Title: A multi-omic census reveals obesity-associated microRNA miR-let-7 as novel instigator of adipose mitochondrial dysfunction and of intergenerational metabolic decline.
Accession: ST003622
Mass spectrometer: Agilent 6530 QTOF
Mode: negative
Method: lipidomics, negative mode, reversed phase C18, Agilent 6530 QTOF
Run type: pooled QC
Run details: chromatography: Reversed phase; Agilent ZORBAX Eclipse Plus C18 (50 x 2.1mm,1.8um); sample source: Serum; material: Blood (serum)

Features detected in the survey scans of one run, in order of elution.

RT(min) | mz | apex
0.73 | 1064.806 | 1.2e3
0.75 | 130.945 | 1.1e3
0.75 | 627.015 | 8.2e2
0.76 | 446.204 | 1.4e3
0.76 | 265.148 | 1.9e3
0.76 | 119.158 | 1.2e3
0.76 | 121.031 | 9.2e2
0.76 | 311.170 | 8.9e2
0.77 | 607.360 | 1.1e3
0.77 | 939.585 | 9.2e2
0.77 | 499.171 | 1.9e3
0.77 | 239.125 | 1.8e3
0.77 | 871.515 | 1.4e3
0.77 | 233.028 | 1.3e3
0.77 | 453.281 | 9.4e2
0.77 | 292.033 | 9.4e2
0.78 | 374.993 | 1.6e3
0.78 | 501.298 | 1.5e3
0.78 | 456.995 | 1.1e3
0.78 | 292.162 | 8.7e2
0.78 | 169.123 | 1.8e3
0.78 | 253.217 | 1.7e3
0.78 | 215.036 | 1.4e3
0.78 | 218.933 | 1.3e3
0.78 | 309.190 | 1.2e3
0.78 | 134.865 | 1.1e3
0.78 | 447.236 | 8.2e2
0.78 | 60.018 | 1.7e3
0.78 | 585.326 | 1.6e3
0.78 | 588.382 | 1.6e3
0.78 | 234.978 | 1.1e3
0.78 | 366.234 | 1.0e3
0.78 | 150.998 | 1.0e3
0.78 | 563.333 | 9.6e2
0.78 | 373.166 | 8.7e2
0.79 | 215.033 | 1.5e3
0.79 | 295.225 | 1.4e3
0.79 | 421.158 | 1.3e3
0.79 | 138.021 | 9.5e2
0.79 | 249.149 | 9.5e2
0.79 | 544.357 | 8.7e2
0.79 | 403.214 | 9.0e2
0.79 | 620.305 | 8.4e2
0.80 | 353.218 | 1.3e3
0.80 | 195.139 | 9.3e2
0.80 | 389.290 | 1.4e3
0.80 | 269.220 | 1.1e3
0.80 | 786.463 | 8.5e2
0.80 | 113.073 | 1.8e3
0.80 | 293.050 | 1.7e3
0.80 | 217.121 | 1.2e3
0.80 | 221.019 | 1.0e3
0.80 | 256.235 | 8.5e2
0.81 | 543.353 | 1.7e3
0.81 | 573.325 | 1.2e3
0.81 | 353.211 | 1.2e3
0.81 | 294.185 | 8.8e2
0.81 | 407.186 | 8.2e2
0.81 | 101.006 | 8.2e2
0.81 | 113.989 | 1.4e3
0.81 | 489.276 | 1.1e3
0.81 | 197.050 | 9.3e2
0.82 | 253.213 | 1.4e3
0.82 | 239.063 | 1.3e3
0.82 | 113.102 | 1.0e3
0.82 | 686.317 | 8.9e2
0.82 | 377.155 | 1.3e3
0.82 | 276.993 | 1.3e3
0.82 | 433.214 | 9.0e2
0.82 | 292.026 | 8.9e2
0.82 | 733.439 | 1.2e3
0.82 | 269.212 | 1.2e3
0.82 | 218.931 | 1.2e3
0.82 | 132.868 | 9.1e2
0.83 | 353.205 | 1.2e3
0.83 | 527.317 | 1.1e3
0.84 | 61.989 | 1.9e3
0.84 | 742.440 | 1.1e3
0.85 | 962.022 | 1.8e3
0.85 | 174.002 | 1.6e3
0.85 | 1246.185 | 1.1e3
0.85 | 963.006 | 1.9e3
0.85 | 989.673 | 1.6e3
0.85 | 721.461 | 1.5e3
0.85 | 689.413 | 1.2e3
0.85 | 807.990 | 1.1e3
0.86 | 1024.041 | 1.9e3
0.86 | 337.206 | 1.4e3
0.86 | 1186.147 | 1.2e3
0.86 | 577.333 | 1.2e3
0.86 | 988.975 | 1.3e3
0.86 | 1214.177 | 9.9e2
0.87 | 253.143 | 1.8e3
0.87 | 1051.941 | 1.3e3
0.87 | 195.137 | 1.2e3
0.92 | 634.334 | 1.9e3
0.92 | 381.231 | 1.6e3
0.92 | 677.434 | 1.4e3
0.92 | 291.010 | 1.3e3
0.92 | 341.115 | 1.2e3
0.92 | 116.972 | 1.2e3
0.92 | 689.174 | 1.1e3
0.92 | 335.034 | 1.1e3
0.92 | 601.355 | 1.1e3
0.92 | 401.134 | 9.6e2
0.96 | 269.089 | 1.5e3
0.96 | 375.180 | 1.5e3
0.96 | 291.006 | 1.5e3
0.96 | 150.998 | 1.4e3
0.96 | 221.021 | 1.3e3
0.96 | 101.001 | 1.2e3
0.96 | 340.124 | 1.1e3
0.96 | 753.187 | 1.1e3
0.96 | 181.007 | 9.0e2
0.99 | 379.244 | 1.6e3
0.99 | 253.030 | 1.6e3
0.99 | 209.005 | 1.1e3
0.99 | 541.326 | 8.8e2
0.99 | 202.034 | 8.2e2
1.04 | 181.071 | 1.9e3
1.04 | 528.308 | 1.4e3
1.04 | 760.331 | 1.3e3
1.04 | 283.031 | 1.1e3
1.04 | 294.179 | 1.1e3
1.04 | 303.158 | 9.8e2
1.04 | 352.212 | 9.3e2
1.04 | 302.999 | 8.8e2
1.04 | 1180.677 | 8.3e2
1.10 | 113.071 | 1.8e3
1.10 | 291.198 | 1.5e3
1.10 | 309.172 | 1.2e3
1.15 | 155.000 | 1.4e3
1.15 | 1074.679 | 1.3e3
1.15 | 236.971 | 1.2e3
1.20 | 608.323 | 2.0e3
1.20 | 502.293 | 1.4e3
1.20 | 794.340 | 1.0e3
1.20 | 121.031 | 1.0e3
1.20 | 240.974 | 9.6e2
1.25 | 1076.695 | 1.9e3
1.25 | 292.025 | 1.7e3
1.25 | 295.226 | 1.6e3
1.25 | 686.375 | 1.1e3
1.25 | 374.999 | 8.6e2
1.34 | 739.359 | 1.2e3
1.34 | 526.295 | 9.6e2
1.34 | 634.328 | 9.2e2
1.34 | 241.217 | 8.9e2
1.34 | 224.025 | 1.4e3
1.34 | 820.356 | 1.3e3
1.34 | 826.371 | 1.2e3
1.34 | 283.263 | 1.0e3
1.34 | 640.378 | 8.2e2
1.35 | 301.003 | 1.8e3
1.35 | 341.110 | 1.0e3
1.35 | 902.359 | 8.7e2
1.35 | 513.324 | 1.6e3
1.35 | 389.289 | 1.4e3
1.35 | 1183.713 | 1.1e3
1.35 | 363.175 | 9.2e2
1.35 | 558.325 | 8.5e2
1.35 | 367.231 | 1.7e3
1.35 | 664.384 | 9.8e2
1.36 | 227.202 | 8.2e2
1.36 | 218.932 | 1.8e3
1.36 | 277.184 | 1.1e3
1.36 | 475.214 | 8.8e2
1.37 | 401.194 | 1.9e3
1.37 | 673.395 | 1.1e3
1.37 | 300.009 | 1.0e3
1.37 | 306.025 | 1.0e3
1.37 | 469.296 | 1.8e3
1.37 | 401.188 | 1.7e3
1.37 | 234.975 | 1.1e3
1.37 | 337.232 | 8.2e2
1.37 | 499.177 | 1.6e3
1.37 | 353.224 | 1.3e3
1.37 | 155.002 | 9.0e2
1.42 | 265.150 | 1.4e3
1.42 | 276.991 | 1.1e3
1.42 | 630.374 | 1.1e3
1.42 | 560.299 | 8.6e2
1.44 | 629.367 | 1.5e3
1.47 | 279.231 | 1.2e3
1.47 | 174.001 | 9.7e2
1.47 | 291.200 | 9.0e2
1.47 | 197.050 | 1.2e3
1.47 | 536.264 | 1.2e3
1.47 | 425.269 | 1.1e3
1.47 | 469.032 | 9.7e2
1.48 | 569.358 | 1.6e3
1.48 | 454.262 | 1.3e3
1.48 | 1034.341 | 8.4e2
1.52 | 113.072 | 1.7e3
1.52 | 545.012 | 9.8e2
1.52 | 301.003 | 9.3e2
1.52 | 373.010 | 9.1e2
1.52 | 276.994 | 1.2e3
1.53 | 401.138 | 8.9e2
1.53 | 134.865 | 1.0e3
1.54 | 179.055 | 9.8e2
1.54 | 227.198 | 9.1e2
1.55 | 511.362 | 1.4e3
1.55 | 469.029 | 1.4e3
1.56 | 556.335 | 1.1e3
1.56 | 213.186 | 8.7e2
1.56 | 340.124 | 8.5e2
1.57 | 353.202 | 1.2e3
1.57 | 253.217 | 1.7e3
1.57 | 309.175 | 1.4e3
1.57 | 113.101 | 8.9e2
1.57 | 607.376 | 1.0e3
1.57 | 436.281 | 8.8e2
1.58 | 436.284 | 9.0e2
1.58 | 181.070 | 8.9e2
1.58 | 621.000 | 8.7e2
1.59 | 221.013 | 9.0e2
1.59 | 397.225 | 8.5e2
1.59 | 197.963 | 1.3e3
1.60 | 276.991 | 1.2e3
1.60 | 293.177 | 1.7e3
1.60 | 233.030 | 9.0e2
1.61 | 158.938 | 1.2e3
1.61 | 283.264 | 1.0e3
1.61 | 456.995 | 9.1e2
1.61 | 401.134 | 8.8e2
1.62 | 239.060 | 9.8e2
1.62 | 130.944 | 8.4e2
1.62 | 159.976 | 1.3e3
1.62 | 279.232 | 1.2e3
1.62 | 113.101 | 9.3e2
1.63 | 585.344 | 1.4e3
1.63 | 566.382 | 1.3e3
1.63 | 233.027 | 1.3e3
1.63 | 132.868 | 9.4e2
1.63 | 331.188 | 1.4e3
1.63 | 217.121 | 1.1e3
1.63 | 227.199 | 9.0e2
1.64 | 297.243 | 1.8e3
1.64 | 293.180 | 1.2e3
1.64 | 119.156 | 1.1e3
1.64 | 155.001 | 1.1e3
1.64 | 213.184 | 1.0e3
1.64 | 586.348 | 8.2e2
1.66 | 159.979 | 1.2e3
1.67 | 138.020 | 8.6e2
1.68 | 276.993 | 1.3e3
1.68 | 256.236 | 1.2e3
1.68 | 113.099 | 1.1e3
1.70 | 61.989 | 1.8e3
1.70 | 422.137 | 9.2e2
1.70 | 221.020 | 1.0e3
1.71 | 113.102 | 8.9e2
1.72 | 150.999 | 9.8e2
1.72 | 179.057 | 9.4e2
1.72 | 309.175 | 1.3e3
1.72 | 423.147 | 8.5e2
1.73 | 217.122 | 1.2e3
1.73 | 146.972 | 8.2e2
1.74 | 174.002 | 1.2e3
1.74 | 283.263 | 1.1e3
1.74 | 305.215 | 8.2e2
1.74 | 232.977 | 1.3e3
1.74 | 300.007 | 9.2e2
1.74 | 401.132 | 8.8e2
1.75 | 276.992 | 1.2e3
1.75 | 627.017 | 9.4e2
1.75 | 538.998 | 8.7e2
1.76 | 119.155 | 1.1e3
1.76 | 421.157 | 1.9e3
1.76 | 376.100 | 1.1e3
1.77 | 541.316 | 1.2e3
1.77 | 197.962 | 8.8e2
1.77 | 373.011 | 8.8e2
1.77 | 154.999 | 8.4e2
1.77 | 358.999 | 8.3e2
1.78 | 341.110 | 1.4e3
1.78 | 233.028 | 1.1e3
1.78 | 500.175 | 8.4e2
1.79 | 221.021 | 1.0e3
1.79 | 957.969 | 9.9e2
1.79 | 335.035 | 8.6e2
1.79 | 138.020 | 8.8e2
1.79 | 301.005 | 8.6e2
1.80 | 355.227 | 1.8e3
1.80 | 356.230 | 8.7e2
1.81 | 341.113 | 1.4e3
1.81 | 666.391 | 1.1e3
1.81 | 234.977 | 1.0e3
1.82 | 306.025 | 9.3e2
1.82 | 234.979 | 9.0e2
1.82 | 171.098 | 8.9e2
1.82 | 910.389 | 8.3e2
1.82 | 293.177 | 2.0e3
1.82 | 179.056 | 1.2e3
1.83 | 568.360 | 9.6e2
1.83 | 822.369 | 1.6e3
1.83 | 642.398 | 1.2e3
1.83 | 556.328 | 9.2e2
1.83 | 463.287 | 8.5e2
1.84 | 275.201 | 1.8e3
1.84 | 1188.746 | 1.2e3
1.84 | 1269.744 | 1.2e3
1.84 | 303.001 | 8.4e2
1.84 | 415.300 | 1.2e3
1.84 | 150.999 | 1.0e3
1.84 | 253.030 | 9.7e2
1.85 | 225.001 | 1.5e3
1.85 | 233.029 | 9.7e2
1.85 | 636.350 | 1.9e3
1.85 | 1187.742 | 1.8e3
1.85 | 612.385 | 1.0e3
1.85 | 762.353 | 8.2e2
1.86 | 509.342 | 1.2e3
1.86 | 340.124 | 9.4e2
1.86 | 608.392 | 9.1e2
1.86 | 306.029 | 8.4e2
1.86 | 283.033 | 8.3e2
1.86 | 358.296 | 1.7e3
1.86 | 415.305 | 1.2e3
1.86 | 181.009 | 9.2e2
1.86 | 219.000 | 8.2e2
1.86 | 828.386 | 1.5e3
1.86 | 301.001 | 1.3e3
1.86 | 292.027 | 1.2e3
1.86 | 560.329 | 8.4e2
1.87 | 747.387 | 1.8e3
1.87 | 218.933 | 1.6e3
1.87 | 234.977 | 1.2e3
1.87 | 352.212 | 9.1e2
1.87 | 558.332 | 1.9e3
1.87 | 232.975 | 1.5e3
1.87 | 643.390 | 8.6e2
1.88 | 422.137 | 8.6e2
1.88 | 475.210 | 1.3e3
1.88 | 239.060 | 8.5e2
1.89 | 224.024 | 1.3e3
1.89 | 283.032 | 8.6e2
1.89 | 181.071 | 1.8e3
1.89 | 904.372 | 1.1e3
1.89 | 225.004 | 1.7e3
1.89 | 333.205 | 1.3e3
1.89 | 389.281 | 1.2e3
1.89 | 155.002 | 1.0e3
1.90 | 119.157 | 1.3e3
1.90 | 437.290 | 1.2e3
1.90 | 300.009 | 1.0e3
1.92 | 221.021 | 1.3e3
1.92 | 276.996 | 1.2e3
1.92 | 305.212 | 1.1e3
1.92 | 461.289 | 9.0e2
1.92 | 197.047 | 8.7e2
1.93 | 400.146 | 1.8e3
1.93 | 469.031 | 1.3e3
1.93 | 1034.332 | 9.4e2
1.93 | 219.004 | 1.0e3
1.94 | 422.132 | 1.1e3
1.94 | 306.027 | 8.5e2
1.94 | 489.279 | 1.3e3
1.94 | 309.177 | 1.0e3
1.94 | 121.031 | 8.6e2
1.95 | 981.232 | 9.4e2
1.95 | 138.020 | 9.5e2
1.96 | 299.201 | 1.2e3
1.96 | 305.218 | 8.3e2
1.97 | 227.202 | 1.7e3
1.97 | 101.002 | 1.2e3
1.98 | 181.073 | 1.1e3
1.98 | 217.122 | 1.1e3
1.99 | 401.138 | 1.0e3
1.99 | 239.200 | 1.0e3
2.00 | 423.147 | 8.2e2
2.01 | 276.994 | 1.1e3
2.01 | 119.158 | 1.2e3
2.01 | 181.068 | 9.3e2
2.01 | 113.101 | 9.0e2
2.02 | 179.055 | 9.9e2
2.02 | 221.019 | 9.5e2
2.02 | 292.026 | 8.2e2
2.02 | 234.974 | 8.2e2
2.02 | 155.001 | 8.2e2
2.03 | 373.011 | 8.5e2
2.04 | 376.101 | 1.2e3
2.04 | 217.122 | 1.1e3
2.04 | 305.214 | 1.0e3
2.04 | 203.026 | 8.9e2
2.04 | 422.144 | 8.3e2
2.04 | 241.216 | 9.4e2
2.05 | 225.004 | 1.4e3
2.05 | 276.992 | 1.3e3
2.06 | 224.025 | 1.3e3
2.06 | 113.072 | 1.8e3
2.06 | 609.395 | 1.4e3
2.06 | 1647.992 | 1.3e3
2.06 | 240.061 | 1.2e3
2.06 | 283.264 | 1.2e3
2.06 | 805.986 | 1.4e3
2.06 | 983.010 | 1.3e3
2.06 | 965.993 | 9.9e2
2.06 | 401.136 | 9.5e2
